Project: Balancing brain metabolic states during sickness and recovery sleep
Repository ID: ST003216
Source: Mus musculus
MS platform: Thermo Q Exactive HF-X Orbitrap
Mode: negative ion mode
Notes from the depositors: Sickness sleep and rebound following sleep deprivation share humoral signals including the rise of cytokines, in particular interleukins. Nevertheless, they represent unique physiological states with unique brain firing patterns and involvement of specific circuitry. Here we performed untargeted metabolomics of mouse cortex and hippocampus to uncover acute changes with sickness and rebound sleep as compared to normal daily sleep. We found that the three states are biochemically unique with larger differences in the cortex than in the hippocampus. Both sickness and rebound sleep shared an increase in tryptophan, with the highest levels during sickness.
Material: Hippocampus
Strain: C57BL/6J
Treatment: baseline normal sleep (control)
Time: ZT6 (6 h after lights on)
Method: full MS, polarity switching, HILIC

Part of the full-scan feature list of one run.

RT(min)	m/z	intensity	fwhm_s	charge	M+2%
10.03	135.0450	3.2e5	74	-	-
10.05	194.9677	1.7e6	6	-	-
10.05	420.0212	1.1e6	9	-	-
10.05	176.9543	6.5e5	9	-	-
10.05	113.0243	5.4e5	24	-	-
10.07	156.9459	3.7e6	11	-	-
10.07	87.0086	2.9e6	9	-	-
10.07	125.0242	2.2e6	9	-	-
10.07	398.8857	1.4e6	11	-	-
10.07	316.8687	1.3e6	12	-	-
10.07	326.9884	8.5e5	15	-	-
10.07	141.0191	8.5e5	10	-	-
10.07	99.0086	7.7e5	9	-	-
10.07	202.9322	5.7e5	11	-	-
10.07	292.9196	5.5e5	6	-	-
10.07	143.0348	4.6e5	8	-	-
10.07	298.8581	4.3e5	15	-	-
10.07	397.8892	3.8e5	9	-	-
10.07	496.8630	3.7e5	12	-	-
10.07	159.0297	3.6e5	11	-	-
10.09	512.8224	4.1e6	13	-	-
10.09	115.0034	3.4e6	3	-	-
10.09	194.9238	1.2e6	8	-	-
10.11	259.0221	4.4e6	3	-	-
10.11	216.9282	1.4e6	28	-	-
10.11	610.7997	1.0e6	13	-	-
10.11	179.0613	7.1e5	6	-	-
10.11	285.0186	5.3e5	8	-	-
10.11	266.9674	4.0e5	9	-	-
10.11	179.0626	3.8e5	10	-	-
10.11	178.9514	3.1e5	10	-	-
10.13	272.9334	1.4e6	28	-	-
10.13	412.8818	8.1e5	11	-	-
10.13	370.9101	6.7e5	13	-	-
10.13	435.1186	3.3e5	8	-	-
10.15	89.0243	4.0e6	6	-	-
10.15	334.8794	1.9e6	24	-	-
10.15	314.9051	1.0e6	17	-	-
10.15	71.0137	7.6e5	4	-	-
10.15	321.0632	3.4e5	7	-	-
10.16	140.0116	3.7e6	11	-	-
10.16	356.9991	2.8e6	9	1	-
10.16	129.0919	2.5e6	18	-	-
10.16	84.0090	1.8e6	20	-	-
10.16	394.8556	7.1e5	24	-	-
10.16	72.9929	6.8e5	6	-	-
10.16	308.0572	6.6e5	34	-	-
10.16	478.9215	4.8e5	6	-	-
10.16	454.9759	4.2e5	6	-	-
10.16	261.0379	4.1e5	9	-	-
10.16	387.1172	3.2e5	7	-	-
10.18	115.0762	4.4e6	7	-	-
10.18	143.1075	2.9e6	8	-	-
10.18	238.9768	1.5e6	8	-	-
10.18	166.9935	1.1e6	34	-	-
10.18	274.0250	1.1e6	8	-	-
10.18	237.9804	4.6e5	8	-	-
10.18	380.9446	3.2e5	7	-	-
10.20	138.0194	3.7e6	13	-	-
10.20	230.9909	2.5e6	10	-	-
10.20	71.0138	1.1e6	8	-	-
10.20	290.9811	4.5e5	7	-	-
10.20	279.5662	4.4e5	9	-	-
10.20	267.0355	3.3e5	7	-	-
10.22	157.1232	4.1e6	18	-	-
10.22	560.1401	1.2e6	9	1	-
10.22	231.1347	9.2e5	8	-	-
10.22	132.5684	4.2e5	10	3	-
10.22	133.4619	4.2e5	10	-	-
10.22	252.9730	3.4e5	6	-	-
10.24	121.0293	3.7e6	19	-	-
10.24	308.9917	3.8e5	8	-	-
10.28	135.0186	2.1e6	8	-	-
10.28	168.9905	8.1e5	5	-	-
10.28	266.0879	4.2e5	9	-	-
10.30	221.0600	1.4e6	10	1	-
10.30	174.9468	9.2e5	26	-	-
10.31	189.0515	6.3e5	8	-	-
10.33	196.8947	3.2e6	11	-	-
10.33	207.0144	1.4e6	6	1	-
10.33	168.9906	1.4e6	6	-	-
10.35	289.0328	3.3e6	9	1	-
10.35	87.0450	3.1e6	23	-	-
10.35	254.9131	2.5e6	16	-	-
10.35	174.9469	1.3e6	12	-	-
10.35	387.0096	5.3e5	8	-	-
10.37	115.0763	4.7e6	23	-	-
10.37	219.1752	3.5e6	102	-	-
10.37	156.9459	3.4e6	10	-	-
10.37	143.1076	3.1e6	15	-	-
10.37	112.0515	2.2e6	9	-	-
10.37	205.0351	1.2e6	6	1	-
10.37	236.9025	8.5e5	26	-	-
10.37	535.0371	7.2e5	10	1	-
10.37	197.8948	3.9e5	19	-	-
10.37	434.9861	3.6e5	8	-	-
10.39	196.8947	3.5e6	12	-	-
10.39	319.0432	2.7e6	8	1	-
10.39	84.0090	1.6e6	10	-	-
10.39	314.8800	3.9e5	12	-	-
10.39	147.0297	3.6e5	11	-	-
10.39	417.0201	3.6e5	8	-	-
10.39	265.1477	3.2e5	39	-	-
10.43	685.0072	3.2e5	8	-	-
10.45	138.0195	3.7e6	25	-	-
10.45	282.0200	1.5e6	9	2	-
10.45	587.0297	3.2e5	8	-	-
10.48	157.1232	4.0e6	20	-	-
10.48	93.0344	3.8e6	54	-	-
10.48	289.1152	7.0e5	7	1	-
10.48	170.9967	3.3e5	34	-	-
10.50	176.9358	1.4e6	15	-	-
10.50	180.5215	6.4e5	5	2	-
10.50	241.0117	5.4e5	9	-	-
10.50	425.0804	3.8e5	9	-	-
10.52	252.4904	7.9e5	7	-	-
10.52	527.9700	5.2e5	10	1	-
10.54	429.0873	2.0e6	10	1	10
10.54	426.0220	2.0e6	9	1	-
10.54	527.9576	1.1e6	9	1	16
10.54	263.4751	1.0e6	9	2	-
10.54	603.9655	3.9e5	9	-	-
10.56	121.0293	3.8e6	10	-	-
10.56	156.9459	2.4e6	5	-	-
10.56	73.0294	1.9e6	10	-	-
10.56	180.5216	1.5e6	7	2	-
10.56	166.9935	1.2e6	18	-	-
10.56	500.9718	4.6e5	10	-	-
10.56	725.1093	3.8e5	8	-	-
10.56	869.0475	3.2e5	8	-	-
10.58	101.0606	4.1e6	56	1	-
10.58	129.0919	2.5e6	32	-	-
10.58	134.0471	1.7e6	127	-	-
10.58	480.9721	4.0e5	9	-	-
10.58	363.0476	3.2e5	10	-	-
10.60	460.0275	7.6e5	10	-	-
10.60	538.0146	6.5e5	10	-	-
10.60	536.0686	6.2e5	8	1	-
10.62	174.0407	2.5e6	107	-	-
10.62	194.9463	2.5e6	8	-	-
10.62	112.0515	2.1e6	12	-	-
10.62	80.9746	7.9e5	15	-	-
10.62	216.9281	3.3e5	9	-	-
10.63	196.8947	2.7e6	11	-	-
10.63	165.0403	1.3e6	7	-	-
10.63	101.0242	7.0e5	28	-	-
10.63	274.8721	5.7e5	24	-	-
10.65	241.0593	1.6e6	10	1	-
10.65	96.9601	4.3e5	38	-	-
10.67	314.8895	6.8e5	31	-	-
10.67	216.9282	3.5e5	5	-	-
10.69	121.0293	4.0e6	35	-	-
10.69	519.0519	3.4e6	6	1	4
10.69	356.9991	3.2e6	8	1	2
10.69	275.0883	1.8e6	7	1	-
10.69	89.0243	1.1e6	15	-	-
10.69	416.9658	7.9e5	8	-	-
10.69	336.9996	7.2e5	8	-	-
10.69	742.0689	3.9e5	8	1	-
10.71	133.0141	3.0e6	8	-	-
10.71	116.9284	2.2e6	20	-	-
10.71	194.9056	1.7e6	12	-	-
10.71	358.9475	1.1e6	8	-	-
10.71	378.9810	4.5e5	7	-	-
10.73	165.0403	2.6e6	9	1	-
10.73	209.0301	2.2e6	10	1	-
10.73	259.0138	4.9e5	10	-	-
10.73	313.0037	4.9e5	8	-	-
10.73	202.9878	3.8e5	7	-	-
10.73	443.0162	3.4e5	5	-	-
10.73	180.8998	3.1e5	26	-	-
10.75	563.1130	3.7e6	6	1	-
10.75	434.9860	3.1e6	10	1	3
10.75	403.0081	1.1e6	5	-	-
10.75	234.9232	1.0e6	12	-	-
10.75	96.0090	7.5e5	5	-	-
10.75	151.5394	6.8e5	3	-	-
10.75	325.0650	6.3e5	3	-	-
10.75	147.0297	4.4e5	19	-	-
10.75	169.0869	3.5e5	85	-	-
10.75	461.0269	3.3e5	5	-	-
10.77	86.9744	4.0e6	4	-	-
10.77	84.0090	1.7e6	21	-	-
10.77	402.0104	9.9e5	9	-	-
10.77	88.0403	7.5e5	67	-	-
10.77	392.8765	5.7e5	6	-	-
10.77	358.9064	5.5e5	7	-	-
10.77	226.0355	4.2e5	6	-	-
10.77	75.7717	3.2e5	6	-	-
10.78	130.0325	2.3e6	6	-	-
10.78	489.0760	1.9e6	6	-	-
10.78	135.9449	4.9e5	8	-	-
10.78	227.2015	3.3e5	84	-	-
10.80	655.0117	5.9e5	4	-	-
10.82	536.9128	9.6e5	6	-	-
10.82	448.8972	5.0e5	23	-	-
10.82	105.0191	4.7e5	8	-	-
10.84	86.9809	3.0e6	4	-	-
10.84	216.9340	1.7e6	20	-	-
10.84	350.9373	1.6e6	12	-	-
10.84	403.8316	6.1e5	8	-	-
10.86	219.1752	4.4e6	57	-	-
10.86	173.9489	4.2e6	12	-	-
10.86	878.8135	4.1e6	25	1	-
10.86	156.9419	4.0e6	12	-	-
10.86	174.9696	3.6e6	8	-	-
10.86	87.7320	3.6e6	14	-	-
10.86	548.8540	3.3e6	11	1	-
10.86	790.8317	2.6e6	20	-	-
10.86	156.9396	1.8e6	6	-	-
10.86	205.9385	1.5e6	13	-	-
10.86	156.9567	9.9e5	7	-	-
10.86	156.9360	9.3e5	10	-	-
10.86	374.8654	8.8e5	6	-	-
10.86	80.9632	8.3e5	9	-	-
10.86	131.7239	7.7e5	13	-	-
10.86	332.9099	5.7e5	16	-	-
10.86	238.9234	5.0e5	10	-	-
10.86	157.5199	3.5e5	12	-	-
10.88	156.9426	4.8e6	12	-	-
10.88	174.9358	4.6e6	8	-	-
10.88	156.9304	4.3e6	14	-	-
10.88	156.9625	4.3e6	6	-	-
10.88	174.9432	3.4e6	8	-	-
10.88	87.4762	3.0e6	14	-	-
10.88	78.9645	1.2e6	14	-	-
10.88	131.7224	9.4e5	11	-	-
10.88	249.8846	8.3e5	19	-	-
10.88	156.9813	6.9e5	14	-	-
10.90	106.9645	3.8e6	14	-	-
10.90	185.9413	3.4e6	10	-	-
10.90	138.9354	2.6e6	13	-	-
10.90	174.9675	2.3e6	8	-	-
10.90	156.9408	2.2e6	8	-	-
10.90	724.8184	8.9e5	11	-	-
10.90	407.8379	7.9e5	11	-	-
10.90	94.0378	6.2e5	14	-	-
10.91	156.9614	4.4e6	17	-	-
10.91	174.9641	4.1e6	7	-	-
10.91	174.9441	3.9e6	7	-	-
10.91	156.9494	3.4e6	11	-	-
10.91	350.9745	2.6e6	14	-	-
10.91	156.9509	2.3e6	8	-	-
10.91	156.9340	9.6e5	13	-	-
10.91	94.9975	8.9e5	14	-	-
10.91	275.8817	7.8e5	14	-	-
10.91	76.9796	7.4e5	14	-	-
10.91	406.8400	6.9e5	13	-	-
10.91	703.8520	6.5e5	18	-	-
10.91	96.9945	6.1e5	8	-	-
10.91	116.9641	5.1e5	9	-	-
10.91	352.8422	3.3e5	13	-	-
10.93	174.9456	2.1e6	8	-	-
10.93	248.8868	1.1e6	11	-	-
10.93	374.8871	9.4e5	16	-	-
10.93	95.9936	7.9e5	12	-	-
10.93	156.9545	7.7e5	12	-	-
10.93	76.9792	5.9e5	10	-	-
10.93	350.7996	4.5e5	9	-	-
10.95	174.9480	2.9e6	6	-	-
10.95	174.9660	2.4e6	13	-	-
10.95	156.9290	2.0e6	18	-	-
10.95	215.9373	1.2e6	20	-	-
10.95	350.8640	1.2e6	21	-	-
10.95	196.9148	8.4e5	9	-	-
10.95	350.9005	6.3e5	9	-	-
10.97	550.8424	1.2e6	18	-	-
10.97	115.0399	1.1e6	529	-	-
10.97	611.1444	5.9e5	9	-	-
10.97	76.9700	5.1e5	43	-	-
10.99	186.9354	4.1e6	19	-	-
10.99	156.9500	2.6e6	13	-	-
10.99	174.2845	1.4e6	19	-	-
10.99	175.6323	1.4e6	18	-	-
10.99	305.0684	9.0e5	9	-	-
11.01	135.9449	5.0e5	13	-	-
11.01	967.2974	4.2e5	6	2	-
11.03	966.7957	1.9e6	36	1	-
11.03	156.9573	6.2e5	14	-	-
11.03	237.1243	5.6e5	18	-	-
11.03	386.8576	4.8e5	13	-	-
11.04	286.8965	7.7e5	13	-	-
11.04	207.1025	3.9e5	26	-	-
11.06	151.0399	7.1e5	40	-	-
11.06	94.9979	4.2e5	15	-	-
11.06	107.4649	3.7e5	9	-	-
11.06	113.0243	3.5e5	17	-	-
11.06	112.0403	3.4e5	18	-	-
11.08	138.9704	3.7e6	4	-	-
11.08	143.1075	3.4e6	22	-	-
11.08	129.0191	1.9e6	7	-	-
11.08	88.9879	1.5e6	8	-	-
11.08	89.0243	1.3e6	49	-	-
11.10	173.0091	3.1e6	9	-	-
11.10	132.0301	5.1e5	47	-	-
11.10	261.0725	3.1e5	4	-	-
11.12	129.0919	2.7e6	49	-	-
11.12	174.9988	1.1e6	15	-	-
11.12	234.9355	8.0e5	10	-	-
11.12	85.0294	7.0e5	12	-	-
11.14	342.9386	7.0e5	9	-	-
11.14	166.0506	3.3e5	16	-	-
11.14	98.9555	3.2e5	6	-	-
11.17	68.2324	3.3e5	15	-	-
11.19	96.9695	4.3e6	7	-	-
11.19	201.4124	1.2e6	6	-	-
11.19	403.8317	9.7e5	6	-	-
11.19	196.9231	4.5e5	7	-	-
11.19	68.2319	4.0e5	15	-	-
11.19	156.9575	3.7e5	11	-	-
11.21	448.8879	2.3e6	12	-	-
11.21	273.9233	3.9e5	12	-	-
11.21	879.3150	3.4e5	25	-	-
11.23	143.1076	3.6e6	9	-	-
11.23	482.9610	8.3e5	9	-	-
11.23	98.9558	7.6e5	8	-	-
11.25	450.9812	7.5e5	9	-	-
11.25	338.9885	3.5e5	7	-	-
11.27	96.9695	4.1e6	8	-	-
11.27	191.0196	1.6e6	3	-	-
11.27	275.0173	1.4e6	9	-	-
11.27	137.0049	3.1e5	8	-	-
11.29	93.0345	4.0e6	17	-	-
11.30	174.9600	3.8e6	25	-	-
11.30	87.0450	3.3e6	41	-	-
11.30	73.0294	2.3e6	63	-	-
11.30	156.9310	1.1e6	19	-	-
11.30	86.9816	5.3e5	18	-	-
11.32	138.0195	3.7e6	37	-	-
11.32	442.0168	2.7e6	8	1	-
11.32	112.0515	2.1e6	20	-	-
11.36	111.0086	4.2e6	4	-	-
11.38	96.9694	4.3e6	3	-	-
11.38	122.0327	4.2e5	21	-	-
11.40	191.0137	6.6e5	12	-	-
11.42	366.9834	1.9e6	11	-	-
11.42	129.0556	5.6e5	729	-	-
11.44	143.1076	3.3e6	3	-	-
11.44	147.0298	4.6e5	13	-	-
11.44	173.0091	4.0e5	13	-	-
11.44	103.9988	3.3e5	48	-	-
11.44	95.0061	3.3e5	8	-	-
11.45	138.0195	3.4e6	7	-	-
11.47	214.9365	3.4e6	10	-	-
11.47	168.9906	2.0e6	3	-	-
11.47	190.9982	7.9e5	11	-	-
11.47	191.0399	6.5e5	10	-	-
11.47	604.0699	3.3e5	8	-	-
11.49	157.1232	4.7e6	18	-	-
11.49	121.0293	4.3e6	8	-	-
11.49	143.1076	3.6e6	4	-	-
11.49	156.9500	8.6e5	8	-	-
11.49	191.0245	7.3e5	12	-	-
11.49	227.2016	3.1e5	26	-	-
11.51	216.9252	5.2e5	73	-	-
11.51	241.0117	3.8e5	9	-	-
11.53	93.0345	3.8e6	10	-	-
11.53	138.0195	3.6e6	6	-	-
11.53	156.9420	8.2e5	10	-	-
11.53	174.9156	3.9e5	12	-	-
11.53	960.8301	3.2e5	11	-	-
11.55	168.9907	4.3e6	9	-	-
11.55	205.0351	3.0e6	4	1	-
11.55	174.9385	2.8e6	6	-	-
11.55	84.0090	1.8e6	47	-	-
11.55	156.9624	8.1e5	7	-	-
11.55	528.8638	4.3e5	35	-	-
11.55	612.7579	4.2e5	8	-	-
11.55	217.8932	4.1e5	11	-	-
11.57	157.1232	4.5e6	9	-	-
11.57	96.9695	4.3e6	29	-	-
11.57	219.1753	4.0e6	15	-	-
11.57	514.9525	2.6e6	11	1	8
11.57	166.9935	1.3e6	86	-	-
11.57	156.9308	8.2e5	7	-	-
11.57	305.8752	7.7e5	9	-	-
11.57	690.9173	7.1e5	9	-	-
11.57	306.8754	3.4e5	12	-	-
11.58	93.0345	4.3e6	13	-	-
11.58	101.0607	4.1e6	17	-	-
11.58	143.1075	3.3e6	3	-	-
11.58	174.9635	1.2e6	10	-	-
11.58	352.8996	8.3e5	47	-	-
11.58	394.8369	4.5e5	39	-	-
11.60	87.0450	3.4e6	9	-	-
11.62	314.8994	4.1e6	9	-	-
11.62	174.9750	2.9e6	12	-	-
11.62	138.9354	5.1e5	7	-	-
11.62	326.8452	3.1e5	13	-	-
11.64	121.0294	3.9e6	4	-	-
11.66	143.1076	3.1e6	16	-	-
11.66	156.9295	7.5e5	8	-	-
11.68	73.0294	1.8e6	8	-	-
11.70	84.0091	1.8e6	9	-	-
11.70	264.9519	9.5e5	8	-	-
11.70	254.9229	4.6e5	31	-	-
11.70	350.8665	4.5e5	10	-	-
11.70	440.9157	4.5e5	6	-	-
11.72	101.0607	4.1e6	8	-	-
11.72	138.0195	3.6e6	11	-	-
